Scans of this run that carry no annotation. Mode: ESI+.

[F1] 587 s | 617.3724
#1 617.368 100
#2 615.396 11
#3 615.289 18
#4 614.974 13
#5 614.963 12
#6 614.361 15
#7 604.056 11
#8 596.639 15
#9 586.334 13
#10 573.333 14
#11 558.031 13
#12 557.208 11
#13 540.008 22
#14 477.995 13
#15 471.966 13
#16 455.978 19
#17 427.714 14
#18 415.973 13
#19 369.932 11
#20 365.131 15
#21 337.091 11
#22 336.260 13
#23 331.955 13
#24 323.234 13
#25 320.247 13
#26 265.159 11
#27 206.977 11
#28 121.063 11

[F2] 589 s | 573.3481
#1 573.342 100
#2 571.419 13
#3 571.315 15
#4 570.963 16
#5 570.868 13
#6 570.697 16
#7 558.986 14
#8 551.641 12
#9 510.294 19
#10 510.110 14
#11 496.271 12
#12 471.892 16
#13 405.945 18
#14 398.221 19
#15 361.683 16
#16 349.383 13
#17 340.824 17
#18 337.976 12
#19 262.980 11
#20 240.114 17
#21 239.975 12
#22 232.096 13
#23 215.060 14
#24 209.191 13
#25 190.995 11
#26 177.112 17
#27 163.147 14
#28 102.067 12

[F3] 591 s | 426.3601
#1 426.360 100
#2 424.298 8
#3 424.283 10
#4 408.258 8
#5 408.178 11
#6 405.991 8
#7 394.013 10
#8 385.229 7
#9 383.251 9
#10 381.232 8
#11 368.291 11
#12 340.208 9
#13 338.203 8
#14 337.226 7
#15 335.992 11
#16 332.231 10
#17 317.180 7
#18 293.301 11
#19 283.189 8
#20 264.259 11
#21 258.999 11
#22 252.216 7
#23 251.001 8
#24 237.108 7
#25 192.870 9
#26 184.076 9
#27 179.005 11
#28 134.999 9

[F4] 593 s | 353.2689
#1 353.266 100
#2 351.255 8
#3 348.922 7
#4 336.331 8
#5 336.287 7
#6 335.290 12
#7 331.306 9
#8 326.118 7
#9 319.097 8
#10 314.210 9
#11 313.280 6
#12 310.184 7
#13 310.128 7
#14 304.893 7
#15 300.209 6
#16 289.937 7
#17 288.918 11
#18 282.961 9
#19 265.837 6
#20 264.266 7
#21 255.972 7
#22 253.146 9
#23 184.936 6
#24 184.073 8
#25 170.119 8
#26 157.997 10
#27 109.098 9
#28 95.083 10

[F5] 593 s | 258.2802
#1 258.277 100
#2 256.303 8
#3 252.883 6
#4 241.272 9
#5 233.034 6
#6 224.146 8
#7 217.874 7
#8 217.087 9
#9 216.944 7
#10 211.098 13
#11 204.938 10
#12 202.966 7
#13 197.092 13
#14 159.115 10
#15 154.935 9
#16 149.047 11

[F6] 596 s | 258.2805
#1 258.279 100
#2 256.302 16
#3 256.230 5
#4 225.127 10
#5 218.942 7
#6 192.981 9
#7 186.917 6
#8 158.007 6
#9 131.103 6

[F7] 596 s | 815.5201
#1 815.511 100
#2 813.698 26
#3 813.477 15
#4 792.583 14
#5 778.515 13
#6 771.225 11
#7 719.820 11
#8 704.743 12
#9 702.114 12
#10 673.627 11
#11 613.597 12
#12 571.002 11
#13 563.956 13
#14 556.870 11
#15 552.544 14
#16 485.345 11
#17 450.984 14
#18 354.888 11
#19 336.098 14
#20 282.285 11
#21 240.861 13
#22 186.131 17
#23 185.079 12
#24 184.072 95
#25 177.109 15
#26 147.087 18
#27 131.067 14
#28 63.986 11

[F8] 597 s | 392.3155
#1 392.311 100
#2 390.297 7
#3 390.147 5
#4 388.286 6
#5 371.265 9
#6 351.085 5
#7 335.292 7
#8 331.009 11
#9 327.251 6
#10 313.942 5
#11 311.169 5
#12 302.150 7
#13 285.024 6
#14 230.949 7
#15 228.048 6
#16 226.087 8
#17 226.039 10
#18 208.150 7
#19 202.977 6
#20 198.968 11
#21 193.061 6
#22 167.976 5
#23 165.858 6
#24 162.946 8
#25 161.132 9
#26 149.018 5
#27 135.117 11
#28 135.004 5

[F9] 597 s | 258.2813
#1 256.772 44
#2 256.290 91
#3 255.711 40
#4 236.122 61
#5 232.008 76
#6 226.195 90
#7 223.875 100
#8 216.932 63
#9 181.984 71
#10 177.088 87
#11 167.036 33
#12 160.986 64
#13 153.971 59
#14 149.139 73
#15 134.946 97
#16 118.922 74

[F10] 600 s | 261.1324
#1 261.131 100
#2 259.281 11
#3 259.201 9
#4 246.084 10
#5 242.991 9
#6 240.194 10
#7 236.915 9
#8 235.883 8
#9 235.743 4
#10 228.114 10
#11 223.051 8
#12 221.159 7
#13 181.906 9
#14 146.100 10
#15 135.004 6
#16 121.102 8

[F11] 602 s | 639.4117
#1 639.408 100
#2 635.434 3
#3 601.159 4
#4 595.886 4
#5 591.250 3
#6 553.292 6
#7 552.853 3
#8 544.787 3
#9 518.572 3
#10 478.817 3
#11 470.877 5
#12 442.781 3
#13 435.910 3
#14 405.244 3
#15 383.209 4
#16 376.205 3
#17 349.186 3
#18 328.233 3
#19 327.384 3
#20 327.227 11
#21 323.184 4
#22 273.191 4
#23 264.275 4
#24 240.207 4
#25 235.175 3
#26 216.092 3
#27 188.102 4
#28 157.006 4

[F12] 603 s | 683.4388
#1 683.435 100
#2 680.520 2
#3 664.803 2
#4 663.470 2
#5 660.894 2
#6 660.730 2
#7 630.343 2
#8 622.020 2
#9 544.982 2
#10 541.286 2
#11 463.243 2
#12 432.920 2
#13 402.013 2
#14 399.195 2
#15 397.251 2
#16 395.132 2
#17 383.236 2
#18 334.946 2
#19 327.228 5
#20 326.898 2
#21 287.144 2
#22 262.115 2
#23 243.146 2
#24 243.119 2
#25 201.085 2
#26 200.101 2
#27 156.075 2
#28 133.084 2

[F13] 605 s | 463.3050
#1 463.304 100
#2 461.301 8
#3 447.290 6
#4 439.153 7
#5 438.928 15
#6 435.894 12
#7 434.312 6
#8 429.349 13
#9 426.126 10
#10 420.072 8
#11 405.889 9
#12 370.974 10
#13 369.377 8
#14 338.166 11
#15 330.846 7
#16 318.980 9
#17 302.960 8
#18 259.086 13
#19 258.033 9
#20 248.905 7
#21 234.980 8
#22 218.077 10
#23 200.946 6
#24 187.085 5
#25 185.079 8
#26 172.126 8
#27 127.042 13
#28 97.965 8

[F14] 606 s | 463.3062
#1 463.303 100
#2 461.215 5
#3 454.228 5
#4 447.037 5
#5 442.228 9
#6 441.245 7
#7 419.183 4
#8 408.721 10
#9 378.200 6
#10 377.192 11
#11 377.128 4
#12 373.158 6
#13 371.227 6
#14 359.224 6
#15 300.289 6
#16 283.008 5
#17 272.826 7
#18 266.175 7
#19 241.025 6
#20 232.891 9
#21 202.889 6
#22 199.097 8
#23 196.885 6
#24 187.088 5
#25 184.936 5
#26 174.085 6
#27 171.065 12
#28 127.038 6

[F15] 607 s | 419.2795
#1 417.258 46
#2 417.185 58
#3 402.341 78
#4 390.855 51
#5 377.909 43
#6 376.290 100
#7 366.727 74
#8 348.190 43
#9 347.236 50
#10 333.156 64
#11 332.223 58
#12 327.074 43
#13 324.754 74
#14 320.945 76
#15 293.131 43
#16 289.957 74
#17 288.887 88
#18 280.953 75
#19 197.950 53
#20 184.071 86
#21 174.900 67
#22 171.068 75
#23 162.949 50
#24 156.144 51
#25 155.072 67
#26 149.023 78
#27 139.125 75
#28 129.049 71

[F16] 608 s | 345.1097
#1 345.106 100
#2 343.353 2
#3 343.228 2
#4 342.375 4
#5 342.079 2
#6 335.153 2
#7 331.118 2
#8 330.973 1
#9 323.095 2
#10 322.133 2
#11 285.162 2
#12 284.920 1
#13 270.138 1
#14 265.001 1
#15 264.279 1
#16 251.266 3
#17 248.936 2
#18 241.000 3
#19 229.132 2
#20 223.953 1
#21 223.164 2
#22 220.946 2
#23 217.120 1
#24 200.935 1
#25 166.949 2
#26 157.144 2
#27 156.138 20
#28 132.067 2

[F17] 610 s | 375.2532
#1 375.252 100
#2 360.141 9
#3 345.251 8
#4 344.117 8
#5 335.901 7
#6 333.938 10
#7 330.930 8
#8 328.930 9
#9 327.161 10
#10 326.337 10
#11 315.192 5
#12 311.124 7
#13 308.948 8
#14 290.886 9
#15 290.184 10
#16 289.148 10
#17 265.270 8
#18 258.987 10
#19 258.046 8
#20 255.915 8
#21 249.109 9
#22 230.921 12
#23 214.914 6
#24 213.051 9
#25 195.024 9
#26 160.053 7
#27 158.884 9
#28 149.093 8

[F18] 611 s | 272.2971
#1 270.315 100
#2 270.134 3
#3 255.173 4
#4 254.249 4
#5 250.118 2
#6 243.149 5
#7 239.101 4
#8 235.135 3
#9 208.952 4
#10 202.954 7
#11 196.938 6
#12 191.904 6
#13 183.119 3
#14 176.966 4
#15 172.997 3
#16 159.967 5
#17 159.942 5
#18 158.954 4
#19 142.971 4
#20 135.004 4
#21 134.976 5

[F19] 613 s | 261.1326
#1 261.132 100
#2 259.282 13
#3 256.944 5
#4 252.093 5
#5 243.984 7
#6 240.139 9
#7 221.105 6
#8 220.934 7
#9 219.171 4
#10 204.147 4
#11 203.141 6
#12 198.960 5
#13 173.935 6
#14 167.080 5
#15 145.017 4

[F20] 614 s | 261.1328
#1 261.130 100
#2 259.278 13
#3 258.219 9
#4 258.126 5
#5 249.084 9
#6 246.812 5
#7 245.114 7
#8 237.933 10
#9 222.971 9
#10 221.097 6
#11 220.933 10
#12 219.947 12
#13 217.017 7
#14 209.148 13
#15 179.960 9
#16 174.108 6
#17 169.054 9
#18 128.993 5

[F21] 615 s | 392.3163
#1 392.312 100
#2 390.298 12
#3 390.247 10
#4 380.269 11
#5 375.962 11
#6 373.981 12
#7 371.744 10
#8 371.265 12
#9 360.014 12
#10 358.229 10
#11 353.985 16
#12 349.022 14
#13 347.066 14
#14 302.974 11
#15 290.914 10
#16 280.986 12
#17 265.133 11
#18 248.121 9
#19 243.932 12
#20 235.095 12
#21 223.902 10
#22 208.960 12
#23 208.900 14
#24 184.071 9
#25 182.054 12
#26 162.954 14
#27 147.958 10
#28 120.001 14

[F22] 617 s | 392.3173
#1 390.241 43
#2 373.950 45
#3 373.115 53
#4 372.923 43
#5 370.257 81
#6 369.021 60
#7 366.045 51
#8 360.224 60
#9 356.032 81
#10 351.305 42
#11 336.947 52
#12 328.883 40
#13 327.895 54
#14 325.210 48
#15 323.932 53
#16 320.977 44
#17 310.005 64
#18 306.086 65
#19 279.969 82
#20 264.266 63
#21 255.906 61
#22 247.072 100
#23 229.047 64
#24 216.917 55
#25 204.138 50
#26 162.943 60
#27 149.025 54
#28 104.103 66

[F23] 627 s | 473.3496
#1 473.343 100
#2 471.278 14
#3 454.007 14
#4 431.157 9
#5 408.302 9
#6 405.155 11
#7 386.026 11
#8 385.921 10
#9 372.958 11
#10 353.184 13
#11 343.925 10
#12 306.016 27
#13 300.975 10
#14 265.269 9
#15 251.187 12
#16 237.874 9
#17 200.972 19
#18 173.085 15
#19 171.065 10
#20 162.946 13
#21 158.052 12
#22 148.055 15
#23 144.031 14
#24 136.932 11
#25 136.916 13
#26 134.999 11
#27 121.100 13
#28 107.962 12

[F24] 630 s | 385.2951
#1 385.290 100
#2 383.146 7
#3 366.891 7
#4 366.270 7
#5 365.261 7
#6 360.243 5
#7 353.843 5
#8 352.033 6
#9 351.029 6
#10 346.139 6
#11 337.120 5
#12 335.296 5
#13 327.226 11
#14 323.256 6
#15 300.196 7
#16 295.165 6
#17 262.077 5
#18 256.970 5
#19 253.913 9
#20 245.108 6
#21 219.204 7
#22 214.180 5
#23 212.201 6
#24 202.124 7
#25 187.151 6
#26 159.105 5
#27 157.066 7
#28 136.932 7

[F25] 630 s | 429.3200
#1 429.317 73
#2 427.335 27
#3 427.105 24
#4 414.981 22
#5 409.341 15
#6 381.255 16
#7 374.120 17
#8 370.200 19
#9 351.223 21
#10 330.890 18
#11 320.988 18
#12 312.294 59
#13 311.296 100
#14 285.229 22
#15 269.229 19
#16 264.263 21
#17 258.033 13
#18 254.840 20
#19 232.139 23
#20 226.953 22
#21 220.934 26
#22 185.085 27
#23 180.957 28
#24 177.014 22
#25 162.951 26
#26 150.914 21
#27 135.006 27
#28 99.990 15

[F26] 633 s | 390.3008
#1 390.295 100
#2 388.262 9
#3 372.274 12
#4 371.269 15
#5 365.935 9
#6 360.009 12
#7 355.953 11
#8 350.001 10
#9 339.998 11
#10 333.211 9
#11 330.007 14
#12 320.268 8
#13 304.032 8
#14 296.932 10
#15 287.968 10
#16 275.981 9
#17 266.932 10
#18 263.251 8
#19 256.973 13
#20 214.970 10
#21 210.052 13
#22 198.968 9
#23 186.966 11
#24 180.995 9
#25 174.124 8
#26 163.027 15
#27 162.944 11
#28 149.021 11

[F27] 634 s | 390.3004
#1 390.297 100
#2 379.012 12
#3 378.219 8
#4 373.154 7
#5 372.773 12
#6 363.176 8
#7 360.024 15
#8 354.243 8
#9 351.007 20
#10 338.949 5
#11 338.005 13
#12 333.956 10
#13 333.218 5
#14 332.016 7
#15 322.919 6
#16 292.940 7
#17 275.135 5
#18 271.933 11
#19 262.889 8
#20 250.912 8
#21 228.909 13
#22 212.964 8
#23 205.899 8
#24 200.028 14
#25 184.944 11
#26 175.010 11
#27 153.095 9
#28 149.020 10

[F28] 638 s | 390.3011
#1 390.297 100
#2 371.253 3
#3 370.901 2
#4 369.014 3
#5 362.016 3
#6 360.118 2
#7 360.005 3
#8 349.004 4
#9 344.922 3
#10 332.365 2
#11 331.194 3
#12 328.995 4
#13 293.861 2
#14 288.214 5
#15 281.944 3
#16 234.897 3
#17 227.130 2
#18 227.010 2
#19 206.920 3
#20 197.981 3
#21 167.966 3
#22 167.041 2
#23 136.972 2
#24 135.004 3
#25 123.042 4

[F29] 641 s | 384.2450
#1 384.241 100
#2 374.250 15
#3 362.262 48
#4 357.252 12
#5 356.252 45
#6 350.235 14
#7 344.251 32
#8 340.237 12
#9 339.242 18
#10 338.232 36
#11 332.255 15
#12 327.243 19
#13 326.238 51
#14 323.273 36
#15 322.269 13
#16 319.723 13
#17 312.220 18
#18 309.249 13
#19 308.224 21
#20 297.201 26
#21 293.180 17
#22 290.208 12
#23 288.204 12
#24 258.116 13
#25 248.136 13
#26 181.129 13
#27 154.057 12
#28 128.971 16

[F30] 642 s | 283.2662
#1 283.264 100
#2 281.186 9
#3 223.116 9
#4 209.188 9
#5 190.866 10
#6 163.109 18
#7 145.125 13
#8 129.092 16
#9 119.115 10

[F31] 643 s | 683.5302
#1 683.524 100
#2 638.515 16
#3 637.521 14
#4 511.373 5
#5 488.389 6
#6 487.865 5
#7 402.252 12
#8 387.245 5
#9 386.244 9
#10 385.242 15
#11 384.243 61
#12 383.228 5
#13 381.229 6
#14 379.267 8
#15 374.260 10
#16 357.252 13
#17 356.246 53
#18 344.248 5
#19 339.241 9
#20 338.237 74
#21 326.241 7
#22 325.230 5
#23 322.267 9
#24 302.209 5
#25 301.286 5
#26 292.263 5
#27 282.277 6
#28 158.967 5

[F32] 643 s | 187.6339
#1 186.126 36
#2 183.041 48
#3 179.896 47
#4 177.886 31
#5 167.976 32
#6 166.091 16
#7 160.048 40
#8 157.081 30
#9 149.120 38
#10 145.951 30
#11 145.927 31
#12 141.966 36
#13 138.132 32
#14 135.946 30
#15 134.096 100
#16 100.932 17
#17 100.008 16
#18 97.989 66

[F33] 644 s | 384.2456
#1 384.243 100
#2 382.265 11
#3 374.258 13
#4 364.262 23
#5 362.264 30
#6 357.257 10
#7 356.239 13
#8 345.259 13
#9 344.253 20
#10 340.217 15
#11 338.234 26
#12 334.261 10
#13 332.253 16
#14 326.237 31
#15 323.276 57
#16 322.268 24
#17 322.205 17
#18 315.248 11
#19 312.220 19
#20 308.228 17
#21 297.197 10
#22 295.189 12
#23 282.279 17
#24 278.185 10
#25 250.081 11
#26 196.062 10
#27 178.083 23
#28 153.019 19

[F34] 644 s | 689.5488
#1 686.555 6
#2 641.504 5
#3 593.202 6
#4 540.351 6
#5 532.910 6
#6 526.123 6
#7 473.342 6
#8 393.318 7
#9 392.281 6
#10 391.150 5
#11 390.300 6
#12 390.258 11
#13 387.937 5
#14 385.745 6
#15 382.266 6
#16 323.273 20
#17 322.271 100
#18 307.917 8
#19 285.051 7
#20 283.273 7
#21 236.073 5
#22 184.072 11
#23 184.009 5
#24 181.118 5
#25 172.113 6
#26 135.122 7
#27 135.006 6
#28 124.999 7

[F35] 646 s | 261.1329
#1 261.132 100
#2 259.288 12
#3 235.847 8
#4 222.180 9
#5 216.024 8
#6 204.141 8
#7 203.139 7
#8 194.938 7
#9 181.914 5
#10 173.893 7
#11 160.098 10
#12 159.120 8
#13 157.113 10
#14 146.124 9

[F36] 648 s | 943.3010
#1 828.949 4
#2 806.838 3
#3 795.678 7
#4 765.300 4
#5 758.856 4
#6 757.766 5
#7 733.793 4
#8 687.823 4
#9 644.011 20
#10 642.397 4
#11 591.284 3
#12 539.389 3
#13 502.323 4
#14 479.144 5
#15 478.347 5
#16 476.273 4
#17 473.944 4
#18 435.017 6
#19 416.848 3
#20 412.350 4
#21 325.216 8
#22 324.281 8
#23 324.208 3
#24 323.274 19
#25 322.271 100
#26 270.979 4
#27 226.953 4
#28 129.989 4

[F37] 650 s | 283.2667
#1 247.948 78
#2 237.003 48
#3 198.228 100
#4 196.129 78
#5 191.084 69
#6 190.965 75
#7 183.105 49
#8 175.152 63
#9 173.078 70
#10 167.992 82
#11 166.944 82
#12 159.123 64
#13 158.927 93
#14 147.122 87

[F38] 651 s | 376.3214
#1 376.317 100
#2 374.127 6
#3 373.989 4
#4 370.935 6
#5 369.832 4
#6 366.259 9
#7 361.177 4
#8 353.996 6
#9 337.881 5
#10 337.160 4
#11 331.690 5
#12 331.216 4
#13 311.911 4
#14 309.196 5
#15 308.979 5
#16 295.874 6
#17 246.865 5
#18 240.059 8
#19 239.193 6
#20 232.015 5
#21 205.083 5
#22 185.098 8
#23 165.067 7
#24 161.962 8
#25 160.128 6

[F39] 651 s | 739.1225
#1 739.112 62
#2 706.932 11
#3 560.219 12
#4 521.409 12
#5 471.853 13
#6 440.347 14
#7 428.809 12
#8 421.027 19
#9 419.036 19
#10 410.299 12
#11 403.018 32
#12 402.967 11
#13 402.030 15
#14 401.023 57
#15 370.954 13
#16 360.957 16
#17 354.940 12
#18 315.160 11
#19 301.252 12
#20 247.000 12
#21 174.116 15
#22 173.118 25
#23 172.114 100
#24 120.964 12
#25 120.086 14
#26 119.063 14
#27 117.056 13
#28 116.052 60

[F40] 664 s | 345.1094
#1 345.107 100
#2 343.227 2
#3 340.068 3
#4 336.174 4
#5 327.899 4
#6 326.909 3
#7 320.788 3
#8 305.842 2
#9 305.011 2
#10 303.723 4
#11 301.224 4
#12 294.960 4
#13 294.219 4
#14 288.752 4
#15 283.125 3
#16 278.247 3
#17 264.272 3
#18 254.951 3
#19 237.083 3
#20 207.966 3
#21 201.887 3
#22 184.073 8
#23 173.133 4
#24 163.073 4
#25 157.148 5
#26 156.137 28
#27 156.082 7
#28 150.001 4

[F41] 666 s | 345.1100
#1 345.107 100
#2 343.218 4
#3 342.704 2
#4 342.082 1
#5 328.241 2
#6 321.006 2
#7 310.931 2
#8 302.209 4
#9 294.079 2
#10 286.319 2
#11 280.073 2
#12 276.865 3
#13 256.074 2
#14 241.049 2
#15 236.094 2
#16 230.003 2
#17 222.989 2
#18 192.870 1
#19 182.938 2
#20 182.882 2
#21 178.981 2
#22 165.975 2
#23 157.141 5
#24 156.138 24

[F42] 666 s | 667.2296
#1 623.024 2
#2 348.109 4
#3 347.105 8
#4 346.109 20
#5 345.107 100
#6 157.140 5
#7 156.138 12
#8 97.049 2

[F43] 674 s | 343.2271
#1 343.224 100
#2 341.207 4
#3 323.267 5
#4 318.852 7
#5 303.220 5
#6 301.186 7
#7 284.201 4
#8 282.955 4
#9 276.918 3
#10 264.265 6
#11 263.147 5
#12 261.214 2
#13 258.945 6
#14 254.065 3
#15 250.258 6
#16 244.096 3
#17 211.101 7
#18 196.977 5
#19 184.074 11
#20 148.943 7

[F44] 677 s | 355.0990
#1 355.097 21
#2 351.122 9
#3 335.285 11
#4 333.316 12
#5 332.307 12
#6 331.310 8
#7 326.912 9
#8 318.290 8
#9 311.282 12
#10 311.152 8
#11 309.301 10
#12 294.193 12
#13 293.939 9
#14 286.174 8
#15 285.172 11
#16 283.239 8
#17 277.156 9
#18 265.130 11
#19 238.916 8
#20 225.026 10
#21 221.964 11
#22 212.093 11
#23 206.162 11
#24 161.034 8
#25 156.139 100
#26 135.124 10
#27 123.121 13
#28 105.038 10

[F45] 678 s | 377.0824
#1 377.079 100
#2 375.308 4
#3 374.307 6
#4 373.000 1
#5 370.774 1
#6 366.261 2
#7 365.771 2
#8 354.202 1
#9 350.988 2
#10 341.792 3
#11 335.153 2
#12 308.972 2
#13 307.917 3
#14 295.193 2
#15 188.966 2
#16 186.074 2
#17 172.949 2
#18 172.119 3
#19 170.922 3
#20 156.132 2
#21 153.041 2
#22 129.967 1
#23 116.051 3
#24 105.070 3

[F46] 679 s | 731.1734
#1 724.716 3
#2 707.038 3
#3 671.398 3
#4 618.844 4
#5 607.553 3
#6 591.597 6
#7 591.562 5
#8 589.538 3
#9 545.505 3
#10 415.273 3
#11 381.082 4
#12 380.067 5
#13 379.076 21
#14 378.080 31
#15 377.079 100
#16 374.301 25
#17 360.058 3
#18 286.942 4
#19 278.968 4
#20 270.969 3
#21 264.327 3
#22 226.956 3
#23 185.071 4
#24 184.074 11
#25 156.137 9
#26 146.984 3
#27 137.088 4
#28 100.076 4

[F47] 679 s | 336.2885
#1 336.288 100
#2 334.301 4
#3 331.219 3
#4 317.234 5
#5 315.245 7
#6 314.665 9
#7 297.214 9
#8 294.188 6
#9 293.186 13
#10 292.096 5
#11 278.251 11
#12 277.160 5
#13 266.071 5
#14 250.252 6
#15 237.166 7
#16 213.121 4
#17 200.952 6
#18 186.898 6
#19 184.071 5
#20 177.022 9
#21 175.147 6
#22 150.130 8
#23 140.915 6
#24 125.001 8

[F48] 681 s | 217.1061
#1 217.105 100
#2 204.147 11
#3 186.128 10
#4 176.911 7
#5 157.965 9
#6 145.089 6
#7 140.915 7
#8 133.972 12
#9 111.979 8

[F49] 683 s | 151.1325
#1 151.132 16
#2 136.108 17
#3 135.105 100
#4 134.097 27
#5 120.081 8
#6 91.056 2

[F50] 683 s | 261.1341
#1 261.130 100
#2 259.283 21
#3 259.105 8
#4 222.184 8
#5 219.148 5
#6 205.192 8
#7 203.153 8
#8 187.151 8
#9 180.971 6
#10 171.125 7
#11 149.013 8
#12 148.972 8

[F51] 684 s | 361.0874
#1 359.239 3
#2 350.712 4
#3 335.212 3
#4 318.994 3
#5 315.860 4
#6 314.853 2
#7 310.998 3
#8 304.153 3
#9 300.185 2
#10 296.932 2
#11 265.954 3
#12 265.266 2
#13 264.259 2
#14 242.842 2
#15 185.074 3
#16 184.071 4
#17 175.107 3
#18 174.110 6
#19 173.119 4
#20 172.115 100
#21 145.046 3
#22 117.053 5
#23 116.053 17

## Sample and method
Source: Streptococcus gordonii
Instrument: maXis
Material: biofilm extract
Title: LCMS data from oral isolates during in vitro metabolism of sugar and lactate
